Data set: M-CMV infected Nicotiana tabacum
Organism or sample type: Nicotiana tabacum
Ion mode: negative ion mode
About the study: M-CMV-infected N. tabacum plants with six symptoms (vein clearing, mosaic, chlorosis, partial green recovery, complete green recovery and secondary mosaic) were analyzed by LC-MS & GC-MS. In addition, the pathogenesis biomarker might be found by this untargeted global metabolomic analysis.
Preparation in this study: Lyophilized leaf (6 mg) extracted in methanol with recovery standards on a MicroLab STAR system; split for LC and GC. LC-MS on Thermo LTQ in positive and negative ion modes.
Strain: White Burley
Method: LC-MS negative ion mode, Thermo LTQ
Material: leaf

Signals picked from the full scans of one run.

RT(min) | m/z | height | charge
5.08 | 160.2 | 2.2e3 | -
5.08 | 425.5 | 1.2e3 | -
5.08 | 418.9 | 9.4e2 | -
5.08 | 461.4 | 9.4e2 | -
5.08 | 454.7 | 8.1e2 | -
5.08 | 620.8 | 6.4e2 | -
5.08 | 469.4 | 6.1e2 | -
5.08 | 688.6 | 6.0e2 | -
5.08 | 519.4 | 6.0e2 | -
5.08 | 757.1 | 6.0e2 | -
5.08 | 106.3 | 5.0e3 | -
5.08 | 483.3 | 4.1e3 | -
5.08 | 372.9 | 2.0e3 | -
5.08 | 354.7 | 1.4e3 | -
5.08 | 484.6 | 1.1e3 | -
5.08 | 513.5 | 8.8e2 | -
5.08 | 203.1 | 8.7e2 | -
5.08 | 636.8 | 8.4e2 | -
5.08 | 694.4 | 7.8e2 | -
5.08 | 548.5 | 6.7e2 | -
5.09 | 482.9 | 4.3e3 | -
5.09 | 251.0 | 3.6e3 | -
5.09 | 566.9 | 1.9e3 | -
5.09 | 778.8 | 1.3e3 | -
5.09 | 672.5 | 1.0e3 | -
5.09 | 650.2 | 8.7e2 | -
5.09 | 286.4 | 8.2e2 | -
5.09 | 900.7 | 7.9e2 | -
5.09 | 258.3 | 7.7e2 | -
5.09 | 671.5 | 7.6e2 | -
5.09 | 727.3 | 6.7e2 | -
5.10 | 791.5 | 1.9e3 | 1
5.10 | 463.5 | 1.3e3 | -
5.10 | 837.9 | 1.2e3 | -
5.10 | 258.2 | 8.9e2 | -
5.10 | 652.6 | 7.7e2 | -
5.11 | 545.3 | 3.1e3 | 1
5.11 | 254.5 | 2.9e3 | -
5.11 | 579.2 | 2.6e3 | 1
5.11 | 475.4 | 1.3e3 | -
5.11 | 340.4 | 1.2e3 | -
5.11 | 354.3 | 1.1e3 | -
5.11 | 301.1 | 9.1e2 | -
5.11 | 953.4 | 8.5e2 | -
5.11 | 626.6 | 7.6e2 | -
5.11 | 204.2 | 7.2e2 | -
5.11 | 718.8 | 6.4e2 | -
5.11 | 391.2 | 6.2e2 | -
5.12 | 321.2 | 4.9e3 | -
5.12 | 397.1 | 2.8e3 | 1
5.12 | 645.6 | 1.9e3 | -
5.12 | 326.3 | 1.1e3 | -
5.12 | 524.5 | 8.8e2 | -
5.12 | 504.7 | 7.7e2 | -
5.12 | 455.3 | 6.2e2 | -
5.12 | 501.3 | 2.7e3 | 1
5.12 | 899.9 | 2.6e3 | -
5.12 | 860.6 | 1.8e3 | -
5.12 | 212.2 | 1.3e3 | -
5.12 | 583.3 | 9.9e2 | -
5.12 | 942.8 | 9.3e2 | 1
5.12 | 622.2 | 9.2e2 | -
5.12 | 429.5 | 8.2e2 | -
5.12 | 709.5 | 6.6e2 | -
5.12 | 674.5 | 6.6e2 | -
5.12 | 832.5 | 6.2e2 | -
5.12 | 730.3 | 6.1e2 | -
5.13 | 322.3 | 3.7e3 | -
5.13 | 314.6 | 1.7e3 | -
5.13 | 230.0 | 1.4e3 | -
5.13 | 375.0 | 1.2e3 | -
5.13 | 442.6 | 9.2e2 | -
5.13 | 435.3 | 8.0e2 | -
5.13 | 628.6 | 7.7e2 | -
5.13 | 218.2 | 7.4e2 | -
5.13 | 428.0 | 7.2e2 | -
5.13 | 834.0 | 7.1e2 | -
5.13 | 966.9 | 6.6e2 | -
5.13 | 497.3 | 6.3e2 | -
5.14 | 206.3 | 4.2e3 | -
5.14 | 313.3 | 3.5e3 | -
5.14 | 237.3 | 1.8e3 | -
5.14 | 719.7 | 1.4e3 | 1
5.14 | 916.8 | 1.0e3 | -
5.14 | 743.2 | 8.2e2 | -
5.14 | 460.8 | 8.2e2 | -
5.14 | 584.4 | 7.9e2 | -
5.14 | 481.4 | 7.7e2 | -
5.14 | 625.4 | 7.7e2 | -
5.14 | 669.5 | 7.3e2 | -
5.15 | 621.1 | 2.9e3 | -
5.15 | 619.1 | 2.8e3 | -
5.15 | 525.0 | 1.6e3 | -
5.15 | 698.8 | 1.5e3 | 1
5.15 | 316.3 | 1.2e3 | -
5.15 | 645.0 | 1.2e3 | -
5.15 | 462.8 | 1.1e3 | -
5.15 | 695.7 | 9.9e2 | -
5.15 | 224.1 | 7.8e2 | -
5.15 | 473.2 | 7.5e2 | -
5.15 | 902.3 | 7.5e2 | -
5.15 | 629.0 | 7.4e2 | -
5.16 | 370.6 | 1.3e3 | -
5.16 | 272.3 | 1.1e3 | -
5.16 | 419.3 | 9.6e2 | -
5.16 | 624.4 | 8.9e2 | -
5.16 | 856.6 | 8.5e2 | -
5.16 | 368.3 | 7.9e2 | -
5.16 | 479.3 | 7.3e2 | -
5.16 | 378.2 | 2.4e3 | -
5.16 | 712.9 | 1.8e3 | -
5.16 | 342.3 | 1.3e3 | -
5.16 | 372.2 | 1.0e3 | -
5.16 | 712.2 | 7.0e2 | -
5.16 | 860.2 | 6.9e2 | -
5.17 | 249.2 | 3.5e3 | -
5.17 | 210.1 | 1.1e3 | -
5.17 | 441.4 | 7.9e2 | -
5.17 | 578.6 | 6.1e2 | -
5.18 | 737.3 | 6.6e2 | -
5.18 | 927.6 | 6.3e2 | -
5.19 | 356.4 | 2.7e3 | -
5.19 | 613.4 | 1.8e3 | -
5.19 | 364.4 | 1.7e3 | -
5.19 | 889.9 | 9.3e2 | -
5.19 | 430.5 | 7.7e2 | -
5.19 | 663.1 | 7.6e2 | -
5.20 | 593.3 | 4.7e3 | -
5.20 | 353.2 | 1.6e3 | -
5.20 | 286.7 | 1.5e3 | -
5.20 | 406.4 | 1.3e3 | -
5.20 | 363.4 | 1.3e3 | -
5.20 | 632.6 | 1.3e3 | -
5.20 | 944.7 | 1.3e3 | -
5.20 | 362.5 | 1.3e3 | -
5.20 | 379.3 | 1.1e3 | -
5.20 | 901.1 | 1.1e3 | -
5.20 | 753.2 | 9.2e2 | -
5.20 | 979.4 | 7.3e2 | -
5.20 | 265.3 | 3.9e3 | -
5.20 | 357.0 | 3.7e3 | -
5.20 | 415.2 | 3.3e3 | -
5.20 | 921.8 | 2.4e3 | -
5.20 | 396.3 | 2.4e3 | -
5.20 | 394.0 | 1.7e3 | -
5.20 | 363.1 | 1.7e3 | -
5.20 | 629.4 | 1.4e3 | 1
5.20 | 889.1 | 9.0e2 | -
5.20 | 354.3 | 8.1e2 | -
5.20 | 849.7 | 6.8e2 | -
5.21 | 775.5 | 4.2e3 | 1
5.21 | 317.4 | 3.9e3 | -
5.21 | 634.1 | 3.1e3 | -
5.21 | 290.3 | 3.0e3 | -
5.21 | 382.5 | 2.5e3 | -
5.21 | 565.1 | 1.4e3 | -
5.21 | 872.7 | 1.0e3 | -
5.21 | 612.6 | 8.8e2 | -
5.21 | 673.7 | 8.0e2 | -
5.21 | 697.7 | 7.9e2 | -
5.21 | 567.6 | 7.6e2 | -
5.21 | 713.7 | 7.2e2 | -
5.21 | 628.4 | 7.1e2 | -
5.21 | 714.7 | 6.5e2 | -
5.22 | 395.3 | 4.7e3 | -
5.22 | 278.3 | 4.1e3 | -
5.22 | 505.4 | 3.2e3 | -
5.22 | 361.3 | 1.8e3 | -
5.22 | 380.5 | 1.8e3 | -
5.22 | 512.8 | 1.4e3 | -
5.22 | 499.1 | 1.3e3 | -
5.22 | 474.7 | 1.2e3 | -
5.22 | 538.3 | 9.7e2 | -
5.22 | 779.3 | 8.2e2 | -
5.22 | 917.5 | 6.8e2 | -
5.23 | 451.4 | 2.9e3 | -
5.23 | 671.4 | 2.6e3 | -
5.23 | 831.4 | 1.3e3 | -
5.23 | 409.4 | 1.1e3 | -
5.23 | 655.4 | 1.0e3 | -
5.23 | 289.2 | 9.1e2 | -
5.23 | 797.8 | 8.2e2 | -
5.23 | 663.5 | 7.1e2 | -
5.23 | 891.1 | 6.6e2 | -
5.23 | 391.5 | 2.2e3 | -
5.23 | 684.0 | 1.2e3 | -
5.23 | 875.4 | 1.2e3 | -
5.23 | 824.6 | 8.0e2 | -
5.24 | 221.2 | 4.4e3 | -
5.24 | 596.5 | 4.3e3 | -
5.24 | 657.2 | 3.4e3 | -
5.24 | 643.2 | 2.5e3 | -
5.24 | 211.2 | 2.0e3 | -
5.24 | 726.7 | 1.3e3 | -
5.24 | 537.2 | 1.3e3 | -
5.24 | 485.3 | 1.1e3 | -
5.24 | 432.5 | 9.5e2 | -
5.24 | 487.5 | 9.2e2 | -
5.24 | 733.7 | 8.8e2 | -
5.24 | 670.8 | 6.4e2 | -
5.24 | 780.0 | 6.3e2 | -
5.24 | 467.3 | 6.0e2 | -
5.25 | 787.7 | 4.1e3 | 1
5.25 | 847.4 | 2.9e3 | -
5.25 | 551.2 | 2.8e3 | -
5.25 | 667.4 | 1.5e3 | -
5.25 | 465.5 | 1.1e3 | -
5.25 | 236.4 | 8.8e2 | -
5.25 | 625.3 | 6.8e2 | -
5.26 | 318.6 | 4.1e3 | -
5.26 | 372.5 | 2.4e3 | -
5.26 | 489.7 | 2.3e3 | -
5.26 | 336.4 | 1.2e3 | -
5.26 | 920.4 | 1.1e3 | -
5.26 | 435.5 | 6.6e2 | -
5.27 | 96.3 | 3.3e3 | -
5.27 | 529.3 | 3.2e3 | 1
5.27 | 358.6 | 2.1e3 | -
5.27 | 360.6 | 1.8e3 | -
5.27 | 651.4 | 1.7e3 | -
5.27 | 921.7 | 1.1e3 | -
5.27 | 261.3 | 7.2e2 | -
5.27 | 384.7 | 4.7e3 | -
5.27 | 428.6 | 2.8e3 | -
5.27 | 338.3 | 2.7e3 | -
5.27 | 438.6 | 1.1e3 | -
5.27 | 208.1 | 1.0e3 | -
5.27 | 944.9 | 1.0e3 | -
5.27 | 425.1 | 9.9e2 | -
5.27 | 457.5 | 9.6e2 | -
5.27 | 754.4 | 8.3e2 | -
5.27 | 202.1 | 7.3e2 | -
5.28 | 579.1 | 5.5e3 | -
5.28 | 624.8 | 3.9e3 | -
5.28 | 383.3 | 1.9e3 | -
5.28 | 509.1 | 1.7e3 | -
5.28 | 412.1 | 1.5e3 | -
5.28 | 421.3 | 1.3e3 | -
5.28 | 349.4 | 1.2e3 | -
5.28 | 488.6 | 1.0e3 | -
5.28 | 897.5 | 9.6e2 | -
5.28 | 839.3 | 8.4e2 | -
5.28 | 780.7 | 5.8e2 | -
5.29 | 280.5 | 1.8e3 | -
5.29 | 523.6 | 1.2e3 | -
5.29 | 737.7 | 7.0e2 | -
5.30 | 233.2 | 5.4e3 | 1
5.30 | 111.1 | 2.0e3 | -
5.30 | 669.0 | 1.9e3 | -
5.30 | 859.4 | 1.8e3 | -
5.30 | 920.8 | 1.2e3 | -
5.30 | 110.1 | 1.1e3 | -
5.30 | 483.5 | 1.1e3 | -
5.30 | 672.7 | 7.9e2 | -
5.30 | 880.5 | 6.0e2 | -
5.30 | 900.0 | 4.6e3 | -
5.30 | 381.1 | 3.5e3 | 1
5.30 | 358.1 | 3.2e3 | -
5.30 | 365.4 | 2.8e3 | -
5.30 | 629.3 | 2.5e3 | -
5.30 | 350.3 | 1.9e3 | -
5.30 | 612.6 | 1.7e3 | -
5.30 | 402.1 | 1.7e3 | -
5.30 | 306.4 | 1.6e3 | -
5.30 | 366.5 | 1.6e3 | -
5.30 | 596.0 | 1.4e3 | -
5.30 | 745.3 | 1.3e3 | -
5.30 | 623.8 | 1.0e3 | -
5.30 | 797.5 | 8.6e2 | -
5.31 | 398.5 | 5.1e3 | -
5.31 | 393.2 | 4.3e3 | -
5.31 | 551.3 | 4.0e3 | -
5.31 | 671.4 | 3.7e3 | -
5.31 | 228.2 | 2.7e3 | -
5.31 | 673.4 | 2.5e3 | -
5.31 | 292.4 | 2.4e3 | -
5.31 | 675.3 | 2.1e3 | -
5.31 | 416.3 | 1.6e3 | -
5.31 | 711.6 | 9.9e2 | -
5.31 | 573.5 | 9.5e2 | -
5.32 | 370.8 | 2.2e3 | -
5.32 | 485.5 | 1.6e3 | -
5.32 | 741.6 | 1.3e3 | -
5.32 | 742.7 | 1.2e3 | -
5.32 | 599.4 | 6.7e2 | -
5.33 | 225.2 | 5.0e3 | -
5.33 | 237.3 | 3.9e3 | -
5.33 | 353.2 | 3.3e3 | -
5.33 | 396.3 | 3.2e3 | -
5.33 | 674.8 | 2.2e3 | -
5.33 | 779.5 | 2.1e3 | -
5.33 | 911.4 | 1.6e3 | -
5.33 | 839.5 | 1.4e3 | -
5.33 | 743.6 | 1.3e3 | -
5.33 | 252.2 | 1.1e3 | -
5.33 | 917.7 | 8.2e2 | -
5.33 | 271.3 | 3.9e3 | -
5.33 | 352.4 | 3.3e3 | -
5.33 | 413.2 | 3.2e3 | -
5.33 | 545.4 | 3.2e3 | -
5.33 | 399.4 | 3.2e3 | -
5.33 | 848.5 | 3.1e3 | -
5.33 | 170.1 | 3.0e3 | -
5.33 | 169.1 | 3.0e3 | -
5.33 | 272.5 | 3.0e3 | -
5.33 | 898.6 | 2.9e3 | -
5.33 | 877.1 | 2.9e3 | -
5.33 | 862.4 | 2.8e3 | -
5.33 | 876.5 | 2.8e3 | -
5.33 | 273.2 | 2.8e3 | -
5.33 | 254.3 | 2.7e3 | -
5.33 | 861.4 | 2.7e3 | -
5.33 | 837.5 | 2.6e3 | -
5.33 | 709.3 | 2.2e3 | -
5.33 | 695.0 | 2.2e3 | -
5.33 | 858.8 | 2.2e3 | -
5.33 | 943.0 | 1.8e3 | -
5.33 | 303.3 | 1.8e3 | -
5.33 | 456.2 | 1.7e3 | -
5.33 | 895.1 | 1.4e3 | -
5.33 | 368.5 | 1.4e3 | -
5.33 | 652.5 | 1.2e3 | -
5.33 | 755.6 | 1.1e3 | -
5.33 | 140.2 | 9.2e2 | -
5.33 | 378.3 | 6.5e2 | -
5.34 | 259.2 | 4.9e3 | -
5.34 | 394.2 | 3.7e3 | -
5.34 | 860.6 | 2.4e3 | -
5.34 | 909.8 | 2.3e3 | -
5.34 | 453.5 | 2.3e3 | -
5.34 | 392.0 | 2.2e3 | -
5.34 | 419.3 | 1.9e3 | -
5.34 | 414.1 | 1.8e3 | -
5.34 | 220.3 | 1.5e3 | -
5.34 | 750.7 | 1.2e3 | -
5.34 | 927.6 | 1.2e3 | -
5.35 | 168.1 | 3.2e3 | -
5.35 | 305.2 | 3.1e3 | -
5.35 | 458.2 | 1.0e3 | -
5.36 | 207.1 | 2.2e3 | -
5.36 | 642.3 | 2.0e3 | -
5.36 | 900.5 | 1.7e3 | -
5.36 | 336.5 | 1.2e3 | -
5.36 | 685.6 | 1.1e3 | -
5.36 | 672.6 | 9.5e2 | -
5.36 | 857.8 | 8.0e2 | -
5.36 | 607.9 | 5.9e2 | -
5.36 | 988.7 | 5.0e3 | 1
5.36 | 493.3 | 1.2e3 | -
5.36 | 96.0 | 9.7e2 | -
5.36 | 176.1 | 8.3e2 | -
5.37 | 756.9 | 4.7e3 | -
5.37 | 371.4 | 3.5e3 | -
5.37 | 408.8 | 2.7e3 | -
5.37 | 757.6 | 2.4e3 | -
5.37 | 415.2 | 2.3e3 | -
5.37 | 324.4 | 2.1e3 | -
5.37 | 931.7 | 2.1e3 | -
5.37 | 349.3 | 1.0e3 | -
5.38 | 263.3 | 4.4e3 | -
5.38 | 915.5 | 3.5e3 | 1
5.38 | 384.5 | 1.8e3 | -
5.38 | 779.8 | 1.2e3 | -
5.38 | 808.8 | 8.1e2 | -
5.39 | 983.0 | 1.3e3 | -
5.39 | 902.4 | 4.2e3 | -
5.39 | 152.1 | 4.1e3 | -
5.39 | 355.3 | 3.9e3 | -
5.39 | 512.5 | 3.4e3 | -
5.39 | 673.6 | 2.7e3 | -
5.39 | 409.5 | 1.8e3 | -
5.39 | 702.6 | 1.6e3 | -
5.39 | 480.6 | 1.3e3 | -
5.39 | 786.5 | 8.4e2 | -
5.40 | 813.6 | 4.9e3 | -
5.40 | 796.7 | 4.7e3 | -
5.40 | 753.4 | 3.6e3 | -
5.40 | 639.6 | 3.1e3 | -
5.40 | 264.3 | 2.3e3 | -
5.40 | 538.5 | 1.7e3 | -
5.40 | 739.8 | 1.6e3 | -
5.40 | 811.7 | 1.5e3 | -
5.40 | 316.5 | 1.2e3 | -
5.40 | 688.7 | 1.1e3 | -
5.41 | 912.6 | 1.9e3 | -
5.41 | 496.8 | 1.4e3 | -
5.41 | 700.7 | 1.2e3 | -
5.41 | 497.6 | 2.4e3 | -
5.41 | 535.4 | 2.0e3 | -
5.41 | 927.8 | 1.7e3 | -
5.41 | 609.2 | 1.6e3 | -
5.41 | 288.3 | 1.5e3 | -
5.41 | 382.7 | 1.2e3 | -
5.42 | 958.4 | 5.0e3 | 1
5.42 | 295.4 | 3.4e3 | -
5.42 | 627.6 | 3.3e3 | -
5.42 | 280.5 | 1.9e3 | -
5.42 | 296.6 | 1.8e3 | -
5.42 | 723.5 | 1.6e3 | -
5.42 | 498.5 | 1.5e3 | -
